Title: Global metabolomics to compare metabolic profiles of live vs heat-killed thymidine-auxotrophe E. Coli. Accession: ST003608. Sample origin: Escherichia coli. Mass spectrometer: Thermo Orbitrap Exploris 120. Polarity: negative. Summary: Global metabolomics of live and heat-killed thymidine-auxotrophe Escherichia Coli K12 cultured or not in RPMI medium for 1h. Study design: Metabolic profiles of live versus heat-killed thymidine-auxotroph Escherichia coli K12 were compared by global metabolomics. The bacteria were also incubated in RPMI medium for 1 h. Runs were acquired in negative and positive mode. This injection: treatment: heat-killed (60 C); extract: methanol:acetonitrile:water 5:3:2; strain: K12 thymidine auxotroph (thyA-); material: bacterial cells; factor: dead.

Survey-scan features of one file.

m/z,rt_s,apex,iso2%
500.253,173,6.3e4,-
120.032,173,5.6e5,-
127.341,173,1.7e5,-
349.073,173,1.5e5,-
591.343,173,1.4e5,-
792.574,173,1.2e5,-
365.298,173,1.1e5,-
596.453,173,1.0e5,-
82.293,173,9.5e4,-
311.981,173,1.7e5,-
365.238,173,1.4e5,-
746.451,173,1.4e5,-
703.592,173,9.4e4,-
726.500,173,8.1e4,-
509.394,174,1.6e5,-
298.156,174,1.3e5,-
169.389,174,9.9e4,-
593.259,174,9.7e4,-
579.358,174,9.3e4,-
227.202,174,9.0e4,-
779.461,174,2.0e5,-
158.912,174,1.8e5,-
134.897,174,1.8e5,-
780.464,174,1.6e5,-
389.296,174,1.4e5,-
827.567,174,1.4e5,-
396.296,174,1.2e5,-
821.428,174,1.2e5,-
91.816,174,1.2e5,-
652.518,174,1.1e5,-
582.437,174,9.6e4,-
313.165,174,8.2e4,-
597.368,174,7.2e4,-
798.560,174,7.1e4,-
130.957,174,5.3e5,-
474.388,174,1.3e5,-
248.582,174,1.2e5,-
489.265,174,1.1e5,-
94.981,174,1.0e5,-
395.239,174,8.2e4,-
72.607,174,7.8e4,-
80.167,174,5.9e5,-
80.279,174,2.0e5,-
72.993,174,1.4e5,-
381.240,174,9.3e4,-
585.528,174,8.5e4,-
805.477,175,7.0e5,33
488.270,175,3.2e5,-
127.341,175,1.8e5,-
573.322,175,1.7e5,-
423.145,175,1.3e5,-
623.216,175,9.8e4,-
83.170,175,6.8e5,-
847.443,175,2.6e5,-
657.456,175,1.8e5,-
277.058,175,9.8e4,-
277.068,175,8.9e4,-
204.967,175,7.8e4,-
151.874,175,7.5e4,-
331.284,175,1.4e5,-
303.210,175,1.4e5,-
501.248,175,1.3e5,-
538.396,175,1.3e5,-
186.881,175,1.0e5,-
83.281,175,9.8e4,-
366.222,175,8.5e4,-
423.252,175,8.0e4,-
410.294,175,7.0e4,-
118.016,175,1.2e5,-
109.016,175,9.3e4,-
229.067,175,8.7e4,-
725.585,175,7.7e4,-
597.528,176,3.9e5,-
91.317,176,2.9e5,-
171.832,176,1.5e5,-
525.357,176,9.8e4,-
85.949,176,2.2e5,-
691.565,176,1.0e5,-
336.966,176,8.5e4,-
831.492,176,1.4e5,-
611.329,176,1.0e5,-
280.051,176,8.5e4,-
792.404,176,7.2e4,-
178.067,176,6.8e4,-
134.897,177,2.4e5,-
389.326,177,1.8e5,-
510.388,177,1.3e5,-
592.336,177,1.2e5,-
168.989,177,8.6e4,-
86.060,177,8.3e4,-
160.911,177,1.7e5,-
180.034,177,1.5e5,-
174.042,177,9.0e4,-
674.477,177,7.8e4,-
80.975,177,1.5e5,-
91.816,177,1.3e5,-
641.572,177,1.2e5,-
668.316,177,9.3e4,-
669.299,177,8.6e4,-
559.308,177,8.2e4,-
538.378,177,7.0e4,-
367.246,178,3.8e5,-
169.834,178,3.6e5,-
690.508,178,3.0e5,-
714.427,178,1.4e5,-
126.905,178,1.1e5,-
351.087,178,9.3e4,-
75.009,178,8.9e4,-
134.011,178,7.5e4,-
369.268,178,7.3e5,-
581.434,178,3.0e5,-
596.348,178,2.1e5,-
707.578,178,1.7e5,-
576.367,178,1.4e5,-
725.585,178,1.3e5,-
281.129,178,1.3e5,-
366.284,178,1.2e5,-
305.216,178,1.1e5,-
701.496,178,1.1e5,-
156.866,178,1.1e5,-
493.188,178,9.1e4,-
365.231,178,9.0e4,-
631.366,178,8.2e4,-
299.045,178,7.1e4,-
420.154,178,2.6e5,-
261.985,178,1.5e5,-
288.073,178,1.3e5,-
240.077,178,9.7e4,-
369.241,178,9.6e4,-
793.401,178,7.4e4,-
125.900,178,3.1e5,-
398.258,178,1.5e5,-
89.024,178,1.4e5,-
91.816,178,1.3e5,-
187.098,178,1.2e5,-
119.947,178,1.1e5,-
99.926,178,9.6e4,-
169.389,178,9.0e4,-
677.512,179,1.9e5,-
501.230,179,1.6e5,-
677.519,179,1.5e5,-
815.494,179,1.4e5,-
824.646,179,1.3e5,-
615.372,179,1.1e5,-
725.283,179,9.8e4,-
307.195,179,7.9e4,-
669.299,179,1.1e5,-
141.017,179,9.3e4,-
338.237,179,8.9e4,-
138.020,179,8.4e4,-
68.996,179,7.0e4,-
754.550,179,1.4e5,-
703.600,179,1.4e5,-
513.303,179,1.4e5,-
611.384,179,1.1e5,-
429.245,179,9.5e4,-
469.294,179,9.0e4,-
242.176,179,8.2e4,-
137.024,179,7.1e4,-
348.093,179,1.3e5,-
583.431,179,1.1e5,-
760.511,179,9.5e4,-
415.291,179,8.9e4,-
366.222,179,7.9e4,-
382.263,179,7.5e4,-
266.151,180,1.2e5,-
396.296,180,1.0e5,-
727.495,180,9.3e4,-
740.517,180,8.0e4,-
509.386,180,4.1e5,-
652.518,180,1.5e5,-
152.884,180,1.2e5,-
377.299,180,1.1e5,-
474.388,180,8.2e4,-
82.972,180,7.9e4,-
420.153,180,3.6e5,-
91.317,180,3.2e5,-
521.219,180,2.1e5,-
727.592,180,1.9e5,-
293.180,180,1.7e5,-
160.911,180,1.6e5,-
559.308,180,1.3e5,-
718.530,180,1.2e5,-
419.169,180,1.2e5,-
393.278,180,9.5e4,-
178.067,180,9.4e4,-
65.015,180,8.5e4,-
199.007,180,8.5e4,-
793.578,180,8.5e4,-
417.341,181,5.7e5,-
367.246,181,3.8e5,-
561.438,181,2.4e5,-
91.816,181,1.5e5,-
70.946,181,1.4e5,-
375.070,181,1.1e5,-
315.189,181,1.0e5,-
169.389,181,9.0e4,-
160.869,181,8.4e4,-
518.264,181,7.2e4,-
897.813,181,3.7e5,-
